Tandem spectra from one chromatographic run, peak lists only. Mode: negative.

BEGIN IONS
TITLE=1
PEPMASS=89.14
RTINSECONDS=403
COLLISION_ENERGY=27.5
88.00 90
88.95 999
END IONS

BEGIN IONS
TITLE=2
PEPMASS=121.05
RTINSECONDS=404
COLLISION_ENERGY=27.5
76.94 32
120.98 999
END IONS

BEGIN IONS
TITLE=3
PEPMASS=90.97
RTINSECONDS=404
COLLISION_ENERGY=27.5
59.03 54
71.00 114
74.95 5
88.98 39
90.88 999
END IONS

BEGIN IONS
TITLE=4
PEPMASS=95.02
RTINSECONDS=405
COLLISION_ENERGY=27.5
94.09 90
94.90 999
END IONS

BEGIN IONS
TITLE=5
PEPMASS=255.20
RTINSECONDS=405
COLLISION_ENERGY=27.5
144.95 33
192.14 22
193.24 26
211.08 126
223.10 31
235.81 132
236.98 999
238.15 108
245.32 21
246.15 66
247.14 36
255.22 411
END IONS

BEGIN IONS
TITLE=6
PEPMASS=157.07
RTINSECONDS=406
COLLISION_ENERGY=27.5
59.00 5
100.98 21
111.11 42
112.04 7
113.06 40
114.12 13
115.17 14
127.91 18
138.97 30
157.06 999
END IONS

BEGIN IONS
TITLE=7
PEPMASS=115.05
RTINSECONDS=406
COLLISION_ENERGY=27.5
70.91 13
97.09 16
114.98 999
END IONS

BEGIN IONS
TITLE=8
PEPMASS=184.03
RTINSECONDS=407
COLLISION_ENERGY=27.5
57.24 72
69.05 52
89.00 558
93.17 56
96.89 48
98.14 70
100.76 279
109.03 168
111.38 29
120.99 68
123.09 34
135.00 20
137.15 97
138.98 999
140.52 317
141.29 89
142.18 26
151.22 65
153.06 69
155.14 121
165.03 734
165.80 90
168.14 24
174.94 63
180.80 21
END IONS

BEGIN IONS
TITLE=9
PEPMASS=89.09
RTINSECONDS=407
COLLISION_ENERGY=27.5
58.99 4
70.94 1
88.80 999
END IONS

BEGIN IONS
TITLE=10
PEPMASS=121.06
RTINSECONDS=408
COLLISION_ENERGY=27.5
76.93 33
120.96 999
END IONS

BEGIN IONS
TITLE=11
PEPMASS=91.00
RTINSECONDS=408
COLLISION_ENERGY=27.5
58.91 71
70.95 78
88.98 27
90.91 999
END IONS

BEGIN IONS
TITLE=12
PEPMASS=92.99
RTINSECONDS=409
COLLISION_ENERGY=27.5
92.91 999
END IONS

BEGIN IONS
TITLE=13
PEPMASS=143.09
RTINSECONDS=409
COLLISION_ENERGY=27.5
83.19 20
87.16 13
97.09 12
99.07 52
110.86 11
113.05 21
114.07 5
124.96 20
143.08 999
END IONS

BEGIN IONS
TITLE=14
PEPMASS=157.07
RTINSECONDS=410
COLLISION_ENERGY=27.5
101.01 13
110.97 19
112.69 72
113.94 9
129.06 11
137.90 7
139.02 58
157.09 999
END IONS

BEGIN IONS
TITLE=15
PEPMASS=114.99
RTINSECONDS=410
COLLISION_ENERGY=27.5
70.88 24
96.99 17
114.97 999
END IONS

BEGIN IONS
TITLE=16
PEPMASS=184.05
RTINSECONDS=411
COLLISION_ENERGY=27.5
57.06 110
68.86 21
72.66 25
88.98 668
91.98 49
94.02 48
96.24 61
96.96 23
98.98 77
100.98 115
109.05 82
110.15 43
123.03 123
125.02 217
137.18 34
139.03 965
140.01 342
141.12 100
146.89 28
151.99 26
155.27 25
164.85 999
166.09 138
167.14 32
167.94 61
174.79 150
184.27 35
END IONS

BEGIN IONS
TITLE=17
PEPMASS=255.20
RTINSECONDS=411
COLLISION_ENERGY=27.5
170.23 30
193.14 140
208.98 28
210.66 241
213.15 49
223.05 47
223.76 45
227.37 56
232.91 60
236.12 332
236.91 999
238.06 114
239.34 42
240.88 23
245.81 288
246.94 107
254.87 596
END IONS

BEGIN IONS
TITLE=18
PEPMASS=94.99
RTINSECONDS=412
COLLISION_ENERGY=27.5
94.89 999
END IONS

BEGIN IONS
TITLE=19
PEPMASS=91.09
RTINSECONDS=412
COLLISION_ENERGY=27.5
59.03 57
70.96 97
88.92 23
91.02 999
END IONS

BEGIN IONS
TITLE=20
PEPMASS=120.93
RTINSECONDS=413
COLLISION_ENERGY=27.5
77.01 52
92.98 9
120.93 999
END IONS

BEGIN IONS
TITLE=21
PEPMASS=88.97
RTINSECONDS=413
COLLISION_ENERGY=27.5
88.30 98
88.91 999
END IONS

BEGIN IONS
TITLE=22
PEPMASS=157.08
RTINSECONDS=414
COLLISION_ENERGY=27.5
97.11 9
99.05 13
110.97 17
112.01 16
113.03 46
129.09 9
138.00 16
138.98 50
157.01 999
END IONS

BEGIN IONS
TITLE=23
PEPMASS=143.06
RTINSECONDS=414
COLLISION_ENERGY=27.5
80.95 12
97.75 11
99.00 62
100.89 6
113.05 17
125.00 57
143.07 999
END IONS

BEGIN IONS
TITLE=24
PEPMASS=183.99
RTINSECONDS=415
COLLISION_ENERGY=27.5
56.44 38
69.06 51
70.87 27
82.97 38
87.14 30
89.04 589
91.90 77
95.02 61
95.83 25
97.05 111
101.14 143
109.03 152
112.08 75
112.98 70
122.25 23
123.06 78
124.05 48
124.94 124
127.17 109
137.22 28
138.98 855
139.80 235
140.98 146
153.88 24
154.99 92
165.04 999
166.00 102
167.04 41
167.95 31
182.45 58
END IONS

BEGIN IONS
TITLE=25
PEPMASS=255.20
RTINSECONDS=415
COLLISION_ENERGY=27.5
110.88 20
156.32 33
208.15 29
210.04 29
210.89 35
223.11 21
236.79 999
238.00 101
240.23 28
245.96 258
247.02 38
255.04 268
END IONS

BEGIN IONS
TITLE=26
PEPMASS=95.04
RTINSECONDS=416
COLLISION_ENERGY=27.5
94.01 87
94.91 999
END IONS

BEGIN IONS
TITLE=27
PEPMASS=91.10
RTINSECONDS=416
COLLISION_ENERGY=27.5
58.91 77
71.03 70
88.98 39
91.00 999
END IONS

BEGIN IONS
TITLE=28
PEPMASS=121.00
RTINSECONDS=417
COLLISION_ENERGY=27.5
77.02 33
93.07 15
120.95 999
END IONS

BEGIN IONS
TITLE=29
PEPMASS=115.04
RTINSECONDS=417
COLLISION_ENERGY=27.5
70.91 16
96.89 16
114.97 999
END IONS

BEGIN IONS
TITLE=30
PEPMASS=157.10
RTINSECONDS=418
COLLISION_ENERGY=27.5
98.99 8
100.94 10
111.01 10
112.03 8
113.06 74
114.03 7
126.15 6
138.48 18
139.15 32
139.86 10
151.94 9
157.00 999
END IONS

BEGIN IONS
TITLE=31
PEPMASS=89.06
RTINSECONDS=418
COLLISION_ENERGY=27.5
87.93 66
89.01 999
END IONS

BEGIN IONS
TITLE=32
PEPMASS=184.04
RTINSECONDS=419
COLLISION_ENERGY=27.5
57.06 53
68.94 88
73.09 32
89.04 919
93.13 83
97.16 71
98.09 42
98.89 50
101.01 135
109.17 90
111.03 36
120.99 157
125.17 34
139.03 870
139.93 67
141.06 155
147.10 185
153.88 81
165.07 999
166.29 105
175.07 22
184.17 99
END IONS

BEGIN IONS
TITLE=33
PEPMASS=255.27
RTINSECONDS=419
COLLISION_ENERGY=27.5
112.56 34
125.08 52
138.19 29
157.16 76
165.11 40
165.81 90
182.96 24
194.99 23
195.94 42
201.19 74
211.07 50
227.49 61
228.11 43
232.15 63
233.26 102
235.85 172
237.01 999
238.08 157
240.13 47
241.18 28
245.21 74
245.86 216
246.86 44
255.09 408
END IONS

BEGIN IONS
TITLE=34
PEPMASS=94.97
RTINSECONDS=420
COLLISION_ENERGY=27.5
94.22 123
94.99 999
END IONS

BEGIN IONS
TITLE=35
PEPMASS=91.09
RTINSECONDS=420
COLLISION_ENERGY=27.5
58.98 57
70.90 79
88.99 29
91.01 999
END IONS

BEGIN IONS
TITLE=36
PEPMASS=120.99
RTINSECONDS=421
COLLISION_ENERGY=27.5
76.90 47
121.02 999
END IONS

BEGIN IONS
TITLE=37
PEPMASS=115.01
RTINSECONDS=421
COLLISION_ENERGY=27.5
71.11 12
97.02 15
114.96 999
END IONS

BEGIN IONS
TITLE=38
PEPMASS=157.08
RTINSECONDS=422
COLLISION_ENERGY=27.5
98.93 11
111.03 9
112.11 14
113.10 33
114.80 14
128.84 27
139.06 85
156.95 999
END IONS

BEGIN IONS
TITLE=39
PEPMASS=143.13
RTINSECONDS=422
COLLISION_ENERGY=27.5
59.09 10
88.04 5
97.11 6
98.86 42
112.91 13
114.96 8
124.05 12
124.99 28
143.05 999
END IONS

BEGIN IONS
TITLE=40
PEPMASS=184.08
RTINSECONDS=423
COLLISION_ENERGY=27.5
56.97 61
68.97 110
88.95 355
92.06 67
97.10 117
100.07 25
108.95 74
113.27 80
119.72 29
123.11 34
123.95 21
125.26 44
136.87 50
138.96 813
139.97 72
140.97 139
155.15 73
165.04 999
166.08 73
END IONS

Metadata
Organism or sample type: Rattus norvegicus
Acquired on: Thermo Q Exactive Orbitrap
Preparation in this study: Brain hemisphere flash frozen in liquid nitrogen; reversed phase ACE Excel 2 C18-PFP column (100 x 2.1 mm, 2 um); Thermo Q Exactive Orbitrap, positive and negative modes.
Study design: Study of cerebral metabolite pools in rat brain after acute cocaine injection and after withdrawal following repeated cocaine, compared with controls.
Material: brain tissue
Method: negative mode, reversed phase C18-PFP
Sample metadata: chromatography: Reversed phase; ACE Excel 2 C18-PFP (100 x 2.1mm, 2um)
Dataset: Cocaine administration and withdrawal
Accession: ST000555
